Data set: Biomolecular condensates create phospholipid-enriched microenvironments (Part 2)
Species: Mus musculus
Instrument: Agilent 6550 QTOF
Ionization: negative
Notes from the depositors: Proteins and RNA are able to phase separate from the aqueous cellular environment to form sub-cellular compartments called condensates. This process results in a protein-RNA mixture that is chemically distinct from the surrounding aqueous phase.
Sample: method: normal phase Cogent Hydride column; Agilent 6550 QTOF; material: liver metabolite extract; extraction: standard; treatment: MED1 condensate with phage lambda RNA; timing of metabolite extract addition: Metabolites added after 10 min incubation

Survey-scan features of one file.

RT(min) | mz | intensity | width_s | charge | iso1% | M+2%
1.01 | 223.026 | 1.7e4 | 17 | - | - | -
1.01 | 511.013 | 1.7e4 | 45 | - | - | -
1.01 | 593.018 | 1.7e4 | 45 | - | - | -
1.01 | 579.015 | 1.7e4 | 45 | - | - | -
1.01 | 607.020 | 1.6e4 | 45 | - | - | -
1.01 | 605.015 | 1.6e4 | 46 | - | - | -
1.01 | 677.024 | 1.6e4 | 45 | - | - | -
1.01 | 611.017 | 1.6e4 | 46 | - | - | -
1.01 | 575.019 | 1.6e4 | 45 | - | - | -
1.01 | 657.023 | 1.6e4 | 45 | - | - | -
1.01 | 533.014 | 1.6e4 | 47 | - | - | -
1.01 | 745.025 | 1.6e4 | 45 | - | - | -
1.01 | 643.020 | 1.6e4 | 46 | - | - | -
1.01 | 387.007 | 1.6e4 | 45 | - | - | -
1.01 | 625.020 | 1.6e4 | 45 | - | - | -
1.01 | 543.017 | 1.6e4 | 44 | - | - | -
1.01 | 497.013 | 1.6e4 | 44 | - | - | -
1.01 | 561.016 | 1.6e4 | 45 | - | - | -
1.01 | 601.018 | 1.6e4 | 46 | - | - | -
1.01 | 731.023 | 1.6e4 | 46 | - | - | -
1.01 | 727.024 | 1.6e4 | 45 | - | - | -
1.01 | 683.023 | 1.5e4 | 45 | - | - | -
1.01 | 597.016 | 1.5e4 | 46 | - | - | -
1.01 | 577.017 | 1.5e4 | 45 | - | - | -
1.01 | 503.003 | 1.5e4 | 6 | - | - | -
1.01 | 707.025 | 1.5e4 | 46 | - | - | -
1.01 | 545.017 | 1.5e4 | 46 | - | - | -
1.01 | 379.008 | 1.5e4 | 11 | - | - | -
1.01 | 623.015 | 1.5e4 | 45 | - | - | -
1.01 | 719.023 | 1.5e4 | 45 | - | - | -
1.01 | 705.022 | 1.5e4 | 46 | - | - | -
1.01 | 673.020 | 1.5e4 | 46 | - | - | -
1.01 | 551.015 | 1.5e4 | 46 | - | - | -
1.01 | 287.001 | 1.5e4 | 44 | - | - | -
1.01 | 411.011 | 1.5e4 | 25 | - | - | -
1.01 | 709.025 | 1.5e4 | 46 | - | - | -
1.01 | 521.015 | 1.5e4 | 28 | - | - | -
1.01 | 741.025 | 1.5e4 | 46 | - | - | -
1.01 | 715.025 | 1.5e4 | 46 | - | - | -
1.01 | 357.006 | 1.5e4 | 46 | - | - | -
1.01 | 659.023 | 1.5e4 | 46 | - | - | -
1.01 | 475.013 | 1.5e4 | 44 | - | - | -
1.01 | 757.026 | 1.5e4 | 46 | - | - | -
1.01 | 737.023 | 1.5e4 | 46 | - | - | -
1.01 | 711.022 | 1.5e4 | 47 | - | - | -
1.01 | 651.022 | 1.5e4 | 46 | - | - | -
1.01 | 723.023 | 1.5e4 | 45 | - | - | -
1.01 | 547.014 | 1.5e4 | 45 | - | - | -
1.01 | 515.014 | 1.5e4 | 45 | - | - | -
1.01 | 639.021 | 1.5e4 | 46 | - | - | -
1.01 | 461.013 | 1.5e4 | 44 | - | - | -
1.01 | 691.021 | 1.5e4 | 46 | - | - | -
1.01 | 307.002 | 1.5e4 | 4 | - | - | -
1.01 | 571.016 | 1.5e4 | 45 | - | - | -
1.01 | 419.009 | 1.5e4 | 44 | - | - | -
1.01 | 609.017 | 1.4e4 | 46 | - | - | -
1.01 | 465.011 | 1.4e4 | 44 | - | - | -
1.01 | 483.014 | 1.4e4 | 44 | - | - | -
1.01 | 679.022 | 1.4e4 | 46 | - | - | -
1.01 | 495.013 | 1.4e4 | 44 | - | - | -
1.01 | 323.004 | 1.4e4 | 5 | - | - | -
1.01 | 775.027 | 1.4e4 | 18 | - | - | -
1.01 | 781.026 | 1.4e4 | 47 | - | - | -
1.01 | 421.008 | 1.4e4 | 37 | - | - | -
1.01 | 667.022 | 1.4e4 | 12 | - | - | -
1.01 | 675.024 | 1.4e4 | 46 | - | - | -
1.01 | 647.020 | 1.4e4 | 46 | - | - | -
1.01 | 739.026 | 1.4e4 | 45 | - | - | -
1.01 | 401.010 | 1.4e4 | 45 | - | - | -
1.01 | 693.022 | 1.4e4 | 46 | - | - | -
1.01 | 721.024 | 1.4e4 | 45 | - | - | -
1.01 | 725.024 | 1.4e4 | 19 | - | - | -
1.01 | 789.029 | 1.4e4 | 46 | - | - | -
1.01 | 580.021 | 1.4e4 | 15 | - | - | -
1.01 | 603.016 | 1.4e4 | 45 | - | - | -
1.01 | 773.027 | 1.4e4 | 46 | - | - | -
1.01 | 553.012 | 1.4e4 | 44 | - | - | -
1.01 | 413.010 | 1.4e4 | 6 | - | - | -
1.01 | 809.031 | 1.4e4 | 46 | - | - | -
1.01 | 275.000 | 1.4e4 | 8 | - | - | -
1.01 | 351.007 | 1.4e4 | 9 | - | - | -
1.01 | 507.014 | 1.4e4 | 4 | - | - | -
1.01 | 743.025 | 1.4e4 | 47 | - | - | -
1.01 | 795.027 | 1.4e4 | 46 | - | - | -
1.01 | 451.011 | 1.4e4 | 43 | - | - | -
1.01 | 665.022 | 1.4e4 | 46 | - | - | -
1.01 | 183.033 | 1.4e4 | 7 | - | - | -
1.01 | 671.024 | 1.4e4 | 46 | - | - | -
1.01 | 292.008 | 1.4e4 | 7 | - | - | -
1.01 | 527.011 | 1.3e4 | 15 | - | - | -
1.01 | 566.015 | 1.3e4 | 6 | - | - | -
1.01 | 732.029 | 1.3e4 | 17 | - | - | -
1.01 | 753.027 | 1.3e4 | 45 | - | - | -
1.01 | 761.026 | 1.3e4 | 46 | - | - | -
1.01 | 779.028 | 1.3e4 | 24 | - | - | -
1.01 | 680.026 | 1.3e4 | 14 | - | - | -
1.01 | 767.027 | 1.3e4 | 46 | - | - | -
1.01 | 325.003 | 1.3e4 | 20 | - | - | -
1.01 | 694.026 | 1.3e4 | 20 | - | - | -
1.01 | 489.013 | 1.3e4 | 41 | - | - | -
1.01 | 434.014 | 1.3e4 | 13 | - | - | -
1.01 | 799.028 | 1.3e4 | 31 | - | - | -
1.01 | 793.029 | 1.3e4 | 5 | - | - | -
1.01 | 678.028 | 1.3e4 | 4 | - | - | -
1.01 | 839.033 | 1.3e4 | 23 | - | - | -
1.01 | 630.023 | 1.3e4 | 11 | - | - | -
1.01 | 749.024 | 1.3e4 | 48 | - | - | -
1.01 | 787.026 | 1.3e4 | 46 | - | - | -
1.01 | 621.020 | 1.3e4 | 45 | - | - | -
1.01 | 821.032 | 1.3e4 | 31 | - | - | -
1.01 | 819.027 | 1.3e4 | 46 | - | - | -
1.01 | 686.025 | 1.3e4 | 9 | - | - | -
1.01 | 598.022 | 1.3e4 | 9 | - | - | -
1.01 | 726.029 | 1.2e4 | 16 | - | - | -
1.01 | 706.025 | 1.2e4 | 8 | - | - | -
1.01 | 574.019 | 1.2e4 | 10 | - | - | -
1.01 | 833.031 | 1.2e4 | 17 | - | - | -
1.01 | 849.033 | 1.2e4 | 5 | - | - | -
1.01 | 588.021 | 1.2e4 | 6 | - | - | -
1.01 | 738.028 | 1.2e4 | 9 | - | - | -
1.01 | 807.031 | 1.2e4 | 8 | - | - | -
1.01 | 859.034 | 1.2e4 | 21 | - | - | -
1.01 | 815.030 | 1.2e4 | 46 | - | - | -
1.01 | 708.029 | 1.2e4 | 15 | - | - | -
1.01 | 748.028 | 1.2e4 | 5 | - | - | -
1.01 | 710.027 | 1.2e4 | 5 | - | - | -
1.01 | 383.011 | 1.2e4 | 6 | - | - | -
1.01 | 666.026 | 1.2e4 | 6 | - | - | -
1.01 | 794.030 | 1.2e4 | 8 | - | - | -
1.01 | 811.029 | 1.2e4 | 37 | - | - | -
1.01 | 558.020 | 1.2e4 | 8 | - | - | -
1.01 | 744.030 | 1.2e4 | 9 | - | - | -
1.01 | 800.033 | 1.2e4 | 6 | - | - | -
1.01 | 720.028 | 1.2e4 | 8 | - | - | -
1.03 | 397.069 | 4.5e4 | 10 | - | - | -
1.03 | 200.003 | 3.2e4 | 16 | - | - | -
1.03 | 270.984 | 3.2e4 | 14 | - | - | -
1.03 | 213.967 | 2.9e4 | 7 | - | - | -
1.03 | 335.002 | 2.8e4 | 14 | - | - | -
1.03 | 195.031 | 2.6e4 | 10 | - | - | -
1.03 | 257.045 | 2.5e4 | 5 | - | - | -
1.03 | 176.999 | 2.4e4 | 9 | - | - | -
1.03 | 302.997 | 2.2e4 | 14 | - | - | -
1.03 | 399.009 | 2.1e4 | 43 | - | - | -
1.03 | 367.007 | 2.0e4 | 7 | - | - | -
1.03 | 517.012 | 1.9e4 | 34 | - | - | -
1.03 | 194.012 | 1.9e4 | 13 | - | - | -
1.03 | 687.019 | 1.9e4 | 46 | 1 | 70 | -
1.03 | 431.011 | 1.8e4 | 44 | - | - | -
1.03 | 429.008 | 1.7e4 | 43 | - | - | -
1.03 | 463.014 | 1.6e4 | 42 | - | - | -
1.03 | 471.007 | 1.6e4 | 45 | - | - | -
1.03 | 529.013 | 1.6e4 | 46 | - | - | -
1.03 | 433.011 | 1.5e4 | 42 | - | - | -
1.03 | 506.034 | 1.5e4 | 6 | - | - | -
1.03 | 469.010 | 1.5e4 | 46 | - | - | -
1.03 | 225.003 | 1.5e4 | 25 | - | - | -
1.03 | 565.016 | 1.5e4 | 46 | - | - | -
1.03 | 589.019 | 1.5e4 | 46 | - | - | -
1.03 | 733.025 | 1.5e4 | 45 | - | - | -
1.03 | 783.028 | 1.4e4 | 45 | - | - | -
1.03 | 648.025 | 1.4e4 | 6 | - | - | -
1.03 | 539.017 | 1.4e4 | 45 | - | - | -
1.03 | 443.013 | 1.4e4 | 22 | - | - | -
1.03 | 289.002 | 1.3e4 | 6 | - | - | -
1.03 | 692.026 | 1.3e4 | 18 | - | - | -
1.03 | 516.019 | 1.3e4 | 19 | - | - | -
1.03 | 374.010 | 1.3e4 | 23 | - | - | -
1.03 | 847.034 | 1.3e4 | 7 | - | - | -
1.03 | 594.021 | 1.2e4 | 7 | - | - | -
1.03 | 424.010 | 1.2e4 | 6 | - | - | -
1.03 | 702.029 | 1.2e4 | 8 | - | - | -
1.03 | 638.025 | 1.2e4 | 17 | - | - | -
1.03 | 624.022 | 1.2e4 | 7 | - | - | -
1.03 | 556.018 | 1.2e4 | 7 | - | - | -
1.03 | 466.016 | 1.2e4 | 42 | - | - | -
1.03 | 668.027 | 1.2e4 | 9 | - | - | -
1.03 | 774.028 | 1.2e4 | 8 | - | - | -
1.03 | 722.029 | 1.2e4 | 9 | - | - | -
1.03 | 538.018 | 1.2e4 | 15 | - | - | -
1.03 | 776.032 | 1.2e4 | 10 | - | - | -
1.05 | 218.988 | 4.5e4 | 29 | - | - | -
1.05 | 169.018 | 3.5e4 | 15 | - | - | -
1.05 | 157.956 | 2.5e4 | 5 | - | - | -
1.05 | 285.002 | 2.3e4 | 20 | - | - | -
1.05 | 216.854 | 2.1e4 | 4 | - | - | -
1.05 | 142.994 | 2.0e4 | 10 | - | - | -
1.05 | 241.073 | 1.9e4 | 5 | - | - | -
1.05 | 443.920 | 1.8e4 | 4 | - | - | -
1.05 | 662.031 | 1.6e4 | 34 | - | - | -
1.05 | 356.172 | 1.6e4 | 18 | - | - | -
1.05 | 509.011 | 1.4e4 | 13 | - | - | -
1.05 | 400.017 | 1.4e4 | 9 | - | - | -
1.06 | 80.917 | 4.6e4 | 12 | - | - | -
1.06 | 155.002 | 3.9e4 | 12 | - | - | -
1.06 | 78.919 | 3.7e4 | 12 | - | - | -
1.06 | 361.997 | 3.5e4 | 7 | - | - | -
1.06 | 235.954 | 3.3e4 | 22 | - | - | -
1.06 | 245.987 | 2.4e4 | 14 | - | - | -
1.06 | 374.050 | 2.2e4 | 15 | - | - | -
1.06 | 632.091 | 2.1e4 | 7 | - | - | -
1.06 | 499.101 | 1.5e4 | 15 | - | - | -
1.06 | 363.009 | 1.5e4 | 17 | - | - | -
1.06 | 313.000 | 1.5e4 | 6 | - | - | -
1.06 | 312.010 | 1.4e4 | 11 | - | - | -
1.06 | 350.012 | 1.3e4 | 21 | - | - | -
1.06 | 619.277 | 1.3e4 | 7 | - | - | -
1.06 | 567.298 | 1.2e4 | 8 | - | - | -
1.08 | 140.986 | 4.0e4 | 15 | - | - | -
1.08 | 130.945 | 3.8e4 | 7 | - | - | -
1.08 | 405.020 | 3.8e4 | 12 | 1 | 39 | -
1.08 | 117.929 | 2.9e4 | 9 | - | - | -
1.08 | 100.934 | 2.7e4 | 22 | - | - | -
1.08 | 288.930 | 2.4e4 | 4 | - | - | -
1.08 | 653.300 | 2.3e4 | 4 | - | - | -
1.08 | 300.992 | 2.3e4 | 7 | - | - | -
1.08 | 463.100 | 2.1e4 | 15 | - | - | -
1.08 | 132.923 | 2.0e4 | 23 | - | - | -
1.08 | 202.998 | 1.8e4 | 22 | - | - | -
1.08 | 211.027 | 1.8e4 | 17 | - | - | -
1.08 | 389.011 | 1.8e4 | 8 | - | - | -
1.08 | 674.032 | 1.7e4 | 18 | - | - | -
1.08 | 309.103 | 1.6e4 | 12 | - | - | -
1.08 | 213.005 | 1.5e4 | 8 | - | - | -
1.08 | 590.247 | 1.5e4 | 9 | - | - | -
1.08 | 602.274 | 1.5e4 | 7 | - | - | -
1.08 | 159.940 | 1.3e4 | 4 | - | - | -
1.08 | 360.002 | 1.3e4 | 13 | - | - | -
1.08 | 268.011 | 1.2e4 | 12 | - | - | -
1.09 | 501.179 | 3.0e4 | 6 | - | - | -
1.09 | 363.181 | 2.8e4 | 10 | - | - | -
1.09 | 455.159 | 2.7e4 | 6 | - | - | -
1.09 | 696.024 | 2.5e4 | 17 | 1 | 61 | 79
1.09 | 324.008 | 2.4e4 | 10 | - | - | -
1.09 | 515.194 | 2.2e4 | 6 | - | - | -
1.09 | 607.131 | 2.0e4 | 12 | - | - | -
1.09 | 349.096 | 1.9e4 | 10 | - | - | -
1.09 | 232.983 | 1.6e4 | 17 | - | - | -
1.09 | 635.023 | 1.4e4 | 40 | - | - | -
1.11 | 197.009 | 2.8e4 | 7 | - | - | -
1.11 | 185.013 | 2.5e4 | 10 | - | - | -
1.11 | 334.063 | 1.6e4 | 13 | - | - | -
1.11 | 361.011 | 1.4e4 | 18 | - | - | -
1.11 | 670.029 | 1.2e4 | 11 | - | - | -
1.13 | 865.501 | 3.6e4 | 6 | 1 | 54 | -
1.13 | 94.995 | 3.2e4 | 12 | - | - | -
1.13 | 828.316 | 2.1e4 | 6 | - | - | -
1.13 | 231.995 | 1.9e4 | 10 | - | - | -
1.13 | 313.065 | 1.7e4 | 12 | - | - | -
1.13 | 339.012 | 1.6e4 | 43 | - | - | -
1.13 | 161.010 | 1.5e4 | 10 | - | - | -
1.13 | 367.009 | 1.4e4 | 20 | - | - | -
1.13 | 863.033 | 1.1e4 | 7 | - | - | -
1.13 | 875.033 | 1.1e4 | 12 | - | - | -
1.15 | 122.976 | 2.2e4 | 13 | - | - | -
1.15 | 199.023 | 1.3e4 | 7 | - | - | -
1.15 | 793.028 | 1.2e4 | 23 | - | - | -
1.15 | 217.021 | 1.2e4 | 8 | - | - | -
1.15 | 841.034 | 1.1e4 | 9 | - | - | -
1.15 | 843.031 | 1.1e4 | 13 | - | - | -
1.15 | 571.254 | 1.1e4 | 7 | - | - | -
1.16 | 89.025 | 3.5e4 | 19 | - | - | -
1.16 | 682.028 | 1.4e4 | 20 | - | - | -
1.16 | 869.031 | 1.3e4 | 11 | - | - | -
1.16 | 447.015 | 1.2e4 | 12 | - | - | -
1.18 | 200.992 | 2.1e4 | 12 | - | - | -
1.18 | 234.005 | 2.0e4 | 22 | - | - | -
1.18 | 419.078 | 1.8e4 | 14 | - | - | -
1.18 | 216.982 | 1.5e4 | 11 | - | - | -
1.18 | 234.027 | 1.2e4 | 8 | - | - | -
1.18 | 612.024 | 1.1e4 | 12 | - | - | -
1.19 | 155.866 | 4.6e4 | 14 | - | - | -
1.19 | 132.954 | 4.4e4 | 21 | - | - | -
1.19 | 431.088 | 2.6e4 | 15 | - | - | -
1.19 | 433.069 | 2.2e4 | 20 | - | - | -
1.19 | 422.229 | 1.6e4 | 4 | - | - | -
1.19 | 391.093 | 1.6e4 | 9 | - | - | -
1.19 | 270.001 | 1.5e4 | 22 | - | - | -
1.19 | 351.047 | 1.4e4 | 7 | - | - | -
1.19 | 649.070 | 1.4e4 | 10 | - | - | -
1.19 | 799.130 | 1.3e4 | 10 | - | - | -
1.19 | 831.029 | 1.2e4 | 15 | - | - | -
1.19 | 883.032 | 1.2e4 | 6 | - | - | -
1.19 | 851.030 | 1.2e4 | 13 | - | - | -
1.19 | 413.011 | 1.2e4 | 12 | - | - | -
1.19 | 235.997 | 1.2e4 | 18 | - | - | -
1.19 | 825.031 | 1.1e4 | 15 | - | - | -
1.19 | 644.025 | 1.1e4 | 10 | - | - | -
1.21 | 435.083 | 4.1e4 | 12 | 1 | 29 | -
1.21 | 234.995 | 2.4e4 | 17 | - | - | -
1.21 | 508.047 | 2.1e4 | 12 | - | - | -
1.21 | 183.004 | 1.8e4 | 6 | - | - | -
1.21 | 790.379 | 1.7e4 | 7 | - | - | -
1.21 | 300.011 | 1.4e4 | 20 | - | - | -
1.21 | 254.007 | 1.3e4 | 16 | - | - | -
1.21 | 667.020 | 1.3e4 | 37 | - | - | -
1.21 | 955.990 | 1.3e4 | 9 | - | - | -
1.21 | 791.028 | 1.1e4 | 36 | - | - | -
1.21 | 865.034 | 1.1e4 | 8 | - | - | -
1.21 | 847.030 | 1.1e4 | 25 | - | - | -
1.23 | 246.994 | 4.4e4 | 12 | - | - | -
1.23 | 261.009 | 4.1e4 | 30 | - | - | -
1.23 | 317.039 | 3.1e4 | 9 | - | - | -
1.23 | 173.057 | 2.8e4 | 11 | - | - | -
1.23 | 416.088 | 2.1e4 | 10 | - | - | -
1.23 | 343.004 | 2.0e4 | 45 | - | - | -
1.23 | 347.004 | 2.0e4 | 41 | - | - | -
1.23 | 273.073 | 2.0e4 | 32 | - | - | -
1.23 | 373.007 | 1.9e4 | 27 | - | - | -
1.23 | 135.971 | 1.9e4 | 24 | - | - | -
1.23 | 375.983 | 1.9e4 | 5 | - | - | -
1.23 | 126.905 | 1.8e4 | 13 | - | - | -
1.23 | 348.015 | 1.8e4 | 9 | - | - | -
1.23 | 373.083 | 1.8e4 | 13 | - | - | -
1.23 | 174.041 | 1.6e4 | 8 | - | - | -
1.23 | 340.043 | 1.5e4 | 9 | - | - | -
1.23 | 394.003 | 1.3e4 | 8 | - | - | -
1.23 | 453.010 | 1.2e4 | 19 | - | - | -
1.23 | 445.010 | 1.1e4 | 6 | - | - | -
1.23 | 855.032 | 1.1e4 | 11 | - | - | -
1.24 | 218.079 | 2.9e4 | 21 | - | - | -
1.24 | 328.169 | 2.8e4 | 34 | - | - | -
1.24 | 351.013 | 1.7e4 | 34 | - | - | -
1.24 | 222.951 | 1.4e4 | 6 | - | - | -
1.24 | 369.010 | 1.3e4 | 10 | - | - | -
1.24 | 323.007 | 1.3e4 | 10 | - | - | -
1.24 | 282.981 | 1.2e4 | 11 | - | - | -
1.24 | 375.006 | 1.1e4 | 10 | - | - | -
1.24 | 668.027 | 1.1e4 | 8 | - | - | -
1.24 | 670.028 | 1.1e4 | 5 | - | - | -
1.26 | 585.536 | 2.2e4 | 30 | - | - | -
1.26 | 599.552 | 1.8e4 | 28 | - | - | -
1.26 | 571.521 | 1.8e4 | 28 | - | - | -
1.26 | 557.505 | 1.8e4 | 28 | - | - | -
1.26 | 641.599 | 1.7e4 | 27 | - | - | -
1.26 | 613.568 | 1.7e4 | 28 | - | - | -
1.26 | 627.582 | 1.7e4 | 10 | - | - | -
1.26 | 115.004 | 1.5e4 | 6 | - | - | -
1.26 | 655.614 | 1.5e4 | 9 | - | - | -
1.26 | 292.012 | 1.3e4 | 12 | - | - | -
1.28 | 742.332 | 3.1e4 | 6 | - | - | -
1.29 | 730.293 | 4.3e4 | 6 | - | - | -
1.29 | 809.563 | 4.2e4 | 6 | 1 | 65 | 48
1.29 | 758.325 | 2.9e4 | 4 | - | - | -
1.29 | 660.236 | 2.8e4 | 5 | - | - | -
1.29 | 580.214 | 2.7e4 | 4 | - | - | -
1.29 | 264.996 | 1.6e4 | 27 | - | - | -
1.29 | 725.008 | 1.4e4 | 4 | - | - | -
1.29 | 931.037 | 1.3e4 | 5 | - | - | -
1.29 | 416.018 | 1.0e4 | 9 | - | - | -
1.31 | 702.263 | 3.9e4 | 5 | - | - | -
1.31 | 137.025 | 3.7e4 | 5 | - | - | -
1.31 | 674.235 | 2.5e4 | 4 | - | - | -
1.31 | 212.984 | 2.0e4 | 6 | - | - | -
1.31 | 581.434 | 1.9e4 | 5 | - | - | -
1.31 | 718.259 | 1.6e4 | 4 | - | - | -
1.31 | 289.006 | 1.4e4 | 37 | - | - | -
1.31 | 803.014 | 1.4e4 | 4 | - | - | -
1.31 | 669.020 | 1.3e4 | 26 | - | - | -
1.31 | 915.041 | 1.2e4 | 4 | - | - | -
1.31 | 484.015 | 1.0e4 | 6 | - | - | -
1.33 | 405.008 | 2.1e4 | 26 | - | - | -
1.33 | 698.287 | 2.1e4 | 4 | - | - | -
1.33 | 242.993 | 2.1e4 | 7 | - | - | -
1.33 | 280.985 | 1.7e4 | 27 | - | - | -
1.33 | 407.007 | 1.7e4 | 24 | - | - | -
1.33 | 403.009 | 1.6e4 | 28 | - | - | -
1.33 | 272.001 | 1.4e4 | 28 | - | - | -
1.33 | 353.010 | 1.3e4 | 25 | - | - | -
1.33 | 348.003 | 1.3e4 | 22 | - | - | -
1.33 | 434.014 | 1.2e4 | 7 | - | - | -
1.33 | 411.007 | 1.1e4 | 6 | - | - | -
1.33 | 566.018 | 1.1e4 | 12 | - | - | -
1.33 | 913.036 | 1.0e4 | 8 | - | - | -
1.33 | 516.017 | 1.0e4 | 24 | - | - | -
1.34 | 564.345 | 3.7e4 | 7 | - | - | -
1.34 | 269.002 | 1.3e4 | 10 | - | - | -
1.34 | 220.987 | 1.1e4 | 4 | - | - | -
1.34 | 363.006 | 1.1e4 | 15 | - | - | -
1.34 | 841.032 | 1.0e4 | 11 | - | - | -
1.36 | 137.892 | 4.0e4 | 39 | - | - | -
1.36 | 543.490 | 2.1e4 | 26 | - | - | -
1.36 | 746.286 | 1.9e4 | 7 | - | - | -
1.36 | 326.027 | 1.9e4 | 23 | - | - | -
1.38 | 615.465 | 3.9e4 | 4 | - | - | -
1.38 | 500.292 | 3.2e4 | 22 | - | - | -
1.38 | 487.427 | 2.1e4 | 9 | - | - | -
1.38 | 501.443 | 2.0e4 | 9 | - | - | -
1.38 | 529.475 | 1.8e4 | 14 | - | - | -
1.38 | 515.459 | 1.7e4 | 11 | - | - | -
1.38 | 371.004 | 1.4e4 | 19 | - | - | -
1.38 | 674.025 | 1.0e4 | 9 | - | - | -
1.38 | 329.018 | 1.0e4 | 5 | - | - | -
1.39 | 599.476 | 4.2e4 | 4 | - | - | -
1.39 | 375.304 | 3.6e4 | 7 | - | - | -
1.39 | 419.231 | 2.8e4 | 5 | - | - | -
1.39 | 215.067 | 1.1e4 | 5 | - | - | -
1.39 | 598.023 | 1.1e4 | 17 | - | - | -
1.39 | 320.004 | 1.1e4 | 8 | - | - | -
1.41 | 337.143 | 4.6e4 | 5 | - | - | -
